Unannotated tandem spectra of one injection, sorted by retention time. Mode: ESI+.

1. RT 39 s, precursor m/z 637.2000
Peak m/z	55.0103	84.0447	85.0284	88.9514	157.1867	599.7037	637.1923
int	5.9	6.1	8.2	7.1	7.2	8.1	100.0

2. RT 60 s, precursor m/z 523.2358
Peak m/z	104.9742	140.0686	193.1895	231.0837	275.1095	333.8517	335.1324	523.2371
int	1.7	8.1	2.0	7.6	16.3	2.0	15.5	100.0

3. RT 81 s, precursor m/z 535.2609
Peak m/z	60.0449	86.0968	95.0491	132.1021	134.0602	135.0440	136.0753	137.0596	140.0677	154.0862	167.0558	173.1280	178.0862	180.0656	181.0495	182.0531	196.0968	197.1005	219.1337	222.0769	235.1079	239.1007	240.0869	281.1132	299.0621	299.1229	300.1275	317.1335
int	28.7	4.7	8.2	22.7	7.9	47.2	19.8	4.7	4.1	11.8	4.6	15.2	8.9	15.6	100.0	4.8	71.8	4.5	32.8	9.9	4.6	4.5	44.6	29.6	24.3	44.0	4.3	26.4

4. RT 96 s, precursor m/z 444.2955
Peak m/z	70.0654	73.0473	91.0575	167.0557	255.1745	273.1848	281.1902	291.1734	299.2006	309.1841	327.1953	328.1993	345.2065	346.2093	359.0282	363.2168	364.2214	381.2274	382.2307
int	6.2	4.9	12.0	7.0	3.5	3.1	4.4	3.4	4.7	11.2	19.7	4.8	12.7	3.2	13.9	22.8	5.3	100.0	24.4

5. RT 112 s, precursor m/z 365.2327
Peak m/z	70.0655	72.0811	81.0700	84.0809	86.0966	93.0700	95.0857	105.0698	107.0853	119.0855	120.0447	131.0858	133.1010	145.1015	157.1013	159.1171	171.1168	172.0969	183.1174	281.1896	283.2054	293.1888	299.2000	311.1998	316.0484	329.2109	347.2242	365.2329
int	5.3	4.7	4.2	3.8	6.9	3.6	4.0	4.0	4.0	4.4	4.3	4.8	4.8	4.9	6.3	5.1	3.6	8.4	4.3	5.7	3.5	6.0	3.7	8.7	4.5	5.0	4.1	100.0

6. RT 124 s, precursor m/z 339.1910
Peak m/z	70.0656	72.0810	83.0856	84.0809	86.0965	112.0757	116.0706	120.0655	120.0807	123.0916	124.0758	126.0914	129.1022	136.0756	164.0707	180.1383	196.0971	214.1075	222.1487	239.1756	258.1492	291.1701	297.1802	303.1683	304.1510	321.1801	322.1821	339.1883
int	25.3	18.9	14.3	25.1	29.7	21.0	14.0	12.8	13.1	20.1	16.0	33.8	14.1	24.2	18.8	100.0	16.2	68.1	16.8	15.9	13.7	13.6	32.9	20.9	18.2	80.5	16.2	76.1

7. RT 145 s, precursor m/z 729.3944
Peak m/z	204.0631	222.0737	347.1578	348.1611	405.2249	406.2283
int	9.2	7.0	100.0	15.3	23.1	4.5

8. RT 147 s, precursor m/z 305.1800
Peak m/z	83.0856	95.0854	122.0601	124.0757	126.0913	136.0756	138.0913	146.0271	152.0703	164.0706	165.0742	166.0863	180.1019	181.1053	182.0813	201.0936	217.0976	288.1259
int	4.5	3.0	3.1	3.0	7.1	10.5	5.1	3.5	3.5	37.6	3.5	6.4	100.0	14.0	8.1	3.3	4.4	3.0

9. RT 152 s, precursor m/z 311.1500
Peak m/z	70.0655	81.0701	83.0856	84.0809	86.0965	95.0855	105.0697	107.0854	109.1012	116.0707	120.0809	126.0913	131.0857	133.1014	142.0975	145.1009	157.1013	166.0864	177.1263	183.1167	229.1221	247.1318	251.1260	275.1274	276.1233	293.1381	294.1399	311.1461
int	19.5	21.0	17.5	13.4	19.2	15.6	15.6	13.9	13.9	19.2	13.0	24.1	14.2	14.5	13.3	19.1	12.8	24.2	15.7	13.0	40.0	19.3	19.0	26.1	20.9	46.9	19.2	100.0

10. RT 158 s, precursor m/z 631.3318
Peak m/z	70.0654	86.0965	124.0757	126.0914	136.0755	138.0912	150.0554	164.0707	165.0742	166.0854	180.1018	182.0812	183.0848	196.0966	201.0944	272.1277	288.1255	289.1547	290.1351	306.1367	307.1654	308.1675	331.1624	347.1558
int	4.0	3.9	3.0	5.8	3.8	5.0	4.8	55.4	5.0	4.0	7.1	100.0	9.0	5.1	4.8	4.2	5.7	16.0	4.7	21.4	30.5	4.0	3.1	4.4

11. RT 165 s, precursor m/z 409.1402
Peak m/z	148.0733	202.0838	203.0871	327.1675	328.1706
int	31.5	100.0	12.3	66.0	13.7

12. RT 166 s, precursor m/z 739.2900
Peak m/z	89.0598	126.0911	166.0863	180.1020	181.1051	184.0970	224.0659	225.0695	291.1696	305.1852	309.1799	327.1674	331.1624	332.1654	349.1502	350.1534	431.1224	432.1251
int	3.3	6.9	5.6	37.9	4.0	3.1	100.0	7.9	4.7	14.9	5.2	3.6	21.8	3.7	37.8	5.8	49.8	10.1

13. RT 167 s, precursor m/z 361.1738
Peak m/z	81.0702	83.0857	95.0856	107.0857	126.0913	148.0732	204.0633	205.0670	206.0792	218.0787	288.1216	326.1955	344.2074	361.1737
int	1.6	1.8	1.8	1.5	3.0	4.6	43.1	5.5	1.4	1.4	1.3	1.3	2.0	100.0

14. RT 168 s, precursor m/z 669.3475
Peak m/z	70.0654	204.0632	331.1626	332.1657	361.1736	362.1769
int	3.6	19.3	30.6	5.3	100.0	17.4

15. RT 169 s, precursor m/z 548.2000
Peak m/z	70.0654	86.0965	89.0599	117.0911	164.0711	180.1017	269.1303	343.1655	344.1692	466.2339	467.2375	482.2270
int	4.0	4.2	6.1	3.6	5.4	8.6	3.1	100.0	20.9	21.0	7.8	3.3

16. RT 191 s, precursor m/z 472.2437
Peak m/z	124.0756	168.0655	180.1019	181.1053	303.1696	304.1728	347.1602	348.1634	472.2439
int	5.9	5.9	100.0	9.9	30.4	5.5	29.8	6.7	4.6

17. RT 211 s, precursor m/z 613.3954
Peak m/z	83.0856	122.0963	126.0913	164.1069	180.1017	181.1057	182.1174	183.1208	247.1801	288.1422	289.1904	303.1696	304.1723	305.1849	307.2007	308.2040	319.1646	320.1678	344.1722	345.1765	469.2517	487.2624	594.3354
int	3.3	17.0	6.7	10.6	76.5	11.5	100.0	9.3	19.6	4.4	5.5	5.9	7.0	7.3	71.2	13.1	4.5	4.7	4.4	4.8	5.5	5.2	3.9

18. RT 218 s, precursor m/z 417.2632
Peak m/z	81.0700	85.0649	93.0699	95.0855	105.0699	107.0854	109.1012	119.0856	121.1012	131.0856	133.1011	135.0805	145.1012	147.1170	149.0961	157.1014	159.1170	161.1328	173.1324	227.1436	266.2106	273.1477	353.2486	363.2316	381.2425	382.2460	399.2525	400.2576
int	46.7	24.9	32.4	46.0	24.6	64.7	45.3	37.5	34.4	25.9	37.6	30.7	37.0	30.1	21.9	24.2	32.7	21.3	22.1	22.4	29.2	34.1	25.8	47.9	98.7	27.9	100.0	30.1

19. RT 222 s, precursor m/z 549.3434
Peak m/z	299.1747	300.1822	301.1859	424.2595	425.2667	426.2703	549.3421
int	40.6	100.0	18.2	8.5	13.1	3.4	33.4

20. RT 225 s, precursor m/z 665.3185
Peak m/z	140.0684	148.0732	180.1019	188.0702	202.0840	232.0946	233.0957	267.1105	297.1549	315.0982	315.1338	315.1667	316.1710	318.1317	320.1466	331.1621	357.1779	358.1814	370.1738	371.1768	410.2040	454.1947	455.1950	665.3151
int	16.0	26.8	13.3	3.1	5.9	29.2	5.7	7.2	11.1	5.3	7.4	100.0	17.3	3.3	8.3	10.5	33.5	5.8	22.6	5.7	6.6	96.3	24.8	42.4

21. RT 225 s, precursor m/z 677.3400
Peak m/z	55.0547	83.0857	126.0914	138.0913	140.0682	162.0912	166.0859	168.1021	180.1018	181.1051	206.0812	211.1448	220.1330	224.0916	282.0964	290.1010	303.1694	304.1726	305.1852	308.1123	324.1075	433.1970	451.2073	519.2327	534.2454
int	4.1	6.8	18.9	3.9	5.3	11.3	4.0	3.4	100.0	12.4	19.4	3.3	3.5	3.6	3.4	7.0	54.4	11.7	8.8	4.8	3.0	3.5	3.4	3.9	4.2

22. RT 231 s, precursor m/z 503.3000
Peak m/z	67.0546	69.0702	81.0700	93.0698	95.0854	105.0700	107.0854	109.1012	119.0857	121.1010	123.0806	123.1169	125.0962	127.1120	133.1010	135.1165	137.0958	145.1013	147.1169	149.0956	157.1010	159.1168	161.1326	185.1322	277.1181	438.3002	440.3218	485.2891
int	42.8	43.9	93.9	74.4	95.7	60.5	89.8	99.3	80.5	89.5	47.2	52.5	47.7	54.4	76.4	55.0	49.7	55.0	64.5	48.5	45.2	65.8	44.2	41.0	52.9	51.3	45.8	100.0

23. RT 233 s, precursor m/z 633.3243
Peak m/z	148.0732	297.1564	315.1670	316.1706	341.1474	633.3252
int	5.7	12.3	100.0	15.9	4.9	16.1

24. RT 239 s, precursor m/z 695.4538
Peak m/z	159.0805	203.1065	267.1737	269.1895	283.1688	285.1478	313.1789	314.1825	315.1951	329.1745	329.2469	331.1899	332.1927
int	9.9	12.5	11.2	7.7	5.4	7.9	40.4	7.8	10.9	4.5	3.6	100.0	17.3

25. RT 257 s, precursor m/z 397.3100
Peak m/z	69.0702	81.0700	83.0857	93.0699	95.0855	105.0700	107.0855	109.1011	119.0856	121.1012	123.1168	133.1008	135.1168	145.1013	147.1167	157.1012	159.1169	161.1326	171.1172	183.1170	185.1323	197.1328	209.1323	213.1627	280.2628	355.2612	379.3007	397.3142
int	47.0	88.6	44.7	37.4	85.4	39.4	64.0	71.3	49.7	48.8	32.4	41.0	42.6	50.5	56.4	58.7	88.6	32.6	32.6	29.1	36.0	34.2	37.1	28.9	32.5	34.9	65.0	100.0

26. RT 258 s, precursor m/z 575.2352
Peak m/z	55.0557	83.0868	126.0928	140.0682	202.0862	270.0758	304.1163	312.0862	330.0968	331.0999	450.1544	451.1580	575.2358
int	3.1	7.2	6.4	4.1	4.8	4.9	4.1	9.3	68.4	11.9	100.0	27.1	19.8

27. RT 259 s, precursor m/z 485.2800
Peak m/z	69.0703	81.0700	83.0856	93.0700	95.0855	105.0700	107.0856	109.1011	119.0855	121.1013	123.0804	133.1013	135.0804	135.1166	145.1012	147.1168	149.0959	149.1327	159.1165	161.1325	171.1168	173.1327	251.1789	413.3058	431.3160	449.3040	467.2664	485.2831
int	6.0	12.5	5.0	8.1	14.9	7.0	13.3	14.5	9.7	13.7	4.8	7.6	5.3	7.0	9.2	7.6	6.6	5.1	7.0	7.2	5.3	7.5	4.9	7.7	6.5	4.9	9.4	100.0

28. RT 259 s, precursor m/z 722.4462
Peak m/z	126.0913	138.0913	166.0864	168.1018	180.1019	181.1053	245.1651	287.1749	288.1563	293.1855	305.1852	306.1890	430.2699	431.2735
int	3.1	3.8	4.8	13.4	100.0	9.1	3.4	7.1	3.9	4.2	27.9	4.4	41.9	11.3

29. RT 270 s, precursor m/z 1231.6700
Peak m/z	224.0594	331.1320	349.1435	350.1467	361.1432	367.1541	368.1567	385.1435	456.2169	510.2274	635.3127
int	9.2	12.7	100.0	12.4	3.3	30.6	3.5	10.0	9.7	13.1	6.8

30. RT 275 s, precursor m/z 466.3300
Peak m/z	75.0266	81.0701	92.0528	159.1169	161.1325	321.2573	339.2683	413.3054	418.3315	430.3133	431.3166	448.3239	466.3369
int	100.0	3.5	28.6	3.5	3.6	3.3	4.9	5.3	5.9	10.4	4.4	4.6	5.4

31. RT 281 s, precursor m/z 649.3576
Peak m/z	140.0679	148.0733	158.0936	180.1017	190.0838	202.0837	203.0872	232.0945	281.1613	283.1784	313.1514	314.1555	315.1671	316.1707	325.1515	326.1553	327.1677	328.1707	367.1620	492.2469	493.2495	617.3306	618.3340
int	8.7	35.3	3.9	3.3	22.3	100.0	8.6	5.3	11.3	3.1	27.9	4.2	75.7	13.1	12.6	3.0	31.3	4.1	5.4	16.4	3.6	32.2	12.2

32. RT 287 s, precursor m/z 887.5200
Peak m/z	107.9667	126.0912	166.0866	168.1018	180.1019	181.1055	287.1749	303.1698	304.1721	305.1851	345.1806	371.2575	411.2516	412.2526	413.2627	430.2701	431.2729	470.2649	471.2655	496.2291	499.3380	595.3504
int	6.9	5.1	10.1	8.2	100.0	9.5	4.7	22.9	4.9	24.6	19.6	5.8	29.1	11.5	6.8	36.4	7.5	31.2	8.8	5.4	10.8	10.3

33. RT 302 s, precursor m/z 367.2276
Peak m/z	67.0546	69.0703	79.0545	81.0701	83.0856	93.0700	95.0855	105.0699	107.0854	109.1013	119.0857	121.1012	123.1166	133.1007	135.1167	145.1009	147.1167	149.0960	159.1173	161.1334	171.0804	171.1170	173.0961	187.1484	199.1692	213.1271	225.1276	331.2625
int	26.1	24.8	18.7	59.6	21.3	33.1	54.8	24.0	33.6	43.3	33.2	48.0	18.7	27.5	31.5	26.6	33.8	25.3	18.1	30.2	19.8	17.2	100.0	16.0	38.3	15.8	19.0	9.8

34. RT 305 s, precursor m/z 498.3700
Peak m/z	69.0690	81.0689	83.0845	89.0585	93.0687	95.0842	107.0852	109.0999	119.0844	121.1014	133.0857	149.0962	155.0104	171.1379	187.1118	199.1691	200.1726	329.2442	457.3387	498.3719
int	3.8	5.5	3.3	6.5	3.1	6.0	4.9	5.4	3.1	5.3	4.3	5.6	8.4	9.0	8.9	100.0	10.5	4.5	3.0	15.7

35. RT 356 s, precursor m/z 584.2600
Peak m/z	227.1184	281.2947	282.2758	283.2818	286.1304	287.1348	299.1381	299.3054	300.1414	300.3090	538.5386	584.2629
int	4.8	7.1	18.9	15.2	24.4	3.2	100.0	6.9	10.8	4.1	6.8	6.6

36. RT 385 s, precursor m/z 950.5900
Peak m/z	57.0704	145.1517	251.0459	252.0501	307.1069	308.1113	355.7268	363.1711	364.1748	419.2343	420.2356	475.2967	519.9457
int	5.3	5.6	41.5	9.6	58.4	7.9	6.5	100.0	12.8	39.1	9.7	12.1	7.2

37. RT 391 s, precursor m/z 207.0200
Peak m/z	59.0497	73.0651	115.9641	133.9747	149.0712	156.9908	165.1135	165.9914	166.0979	184.0012
int	5.9	32.1	100.0	28.4	5.8	8.3	15.1	11.2	5.9	20.1

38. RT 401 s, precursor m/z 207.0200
Peak m/z	59.0497	73.0651	115.9641	133.9745	149.0707	156.9910	165.1135	165.9910	166.0978	184.0014
int	3.5	26.0	100.0	31.5	3.8	7.9	11.1	7.9	5.3	16.3

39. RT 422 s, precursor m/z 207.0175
Peak m/z	73.0650	115.9640	124.0870	133.9745	149.0710	156.9905	165.1137	165.9907	166.0978	184.0013
int	23.4	100.0	4.7	32.6	8.1	8.0	13.5	11.3	7.1	18.3

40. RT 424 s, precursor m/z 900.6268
Peak m/z	132.9624	147.1202	229.0016	281.1037	319.6754	433.2979	434.3008	551.2760
int	7.3	13.5	32.5	11.7	7.9	100.0	17.0	8.2

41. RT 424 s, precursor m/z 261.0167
Peak m/z	121.9660	128.9842	152.9843	170.9950	176.0005	177.0038	194.0111	195.0147	214.9847	217.0258	219.9901	238.0012	239.0051
int	21.0	4.4	14.1	18.9	44.9	4.5	100.0	5.1	4.2	10.8	4.6	36.5	3.3

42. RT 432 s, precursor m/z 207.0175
Peak m/z	73.0651	115.9640	124.0867	133.9747	149.0594	149.0710	150.0662	156.9906	165.1135	165.9909	166.0970	184.0014	190.0973
int	30.2	100.0	9.8	30.6	10.1	9.0	5.2	7.6	19.0	11.7	13.0	16.6	6.1

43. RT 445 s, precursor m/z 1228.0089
Peak m/z	180.0139	246.8622	281.2948	282.2784	283.2797	299.3054	309.3264	310.3090	327.3376	514.9009	565.5636	566.5705
int	5.6	5.8	48.4	100.0	6.4	24.5	30.3	90.4	21.0	5.5	49.2	10.3

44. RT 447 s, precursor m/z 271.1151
Peak m/z	64.9776	90.9766	135.0031	162.9982	175.1774	212.0278	231.1005	271.1149
int	3.1	9.1	22.6	25.9	2.3	2.1	3.0	100.0

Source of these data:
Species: Rattus norvegicus
Mass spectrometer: Q Exactive
Study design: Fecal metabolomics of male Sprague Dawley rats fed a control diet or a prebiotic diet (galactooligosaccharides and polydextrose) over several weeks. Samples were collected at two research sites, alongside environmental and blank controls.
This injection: material: feces
Dataset: ONR RatStudy
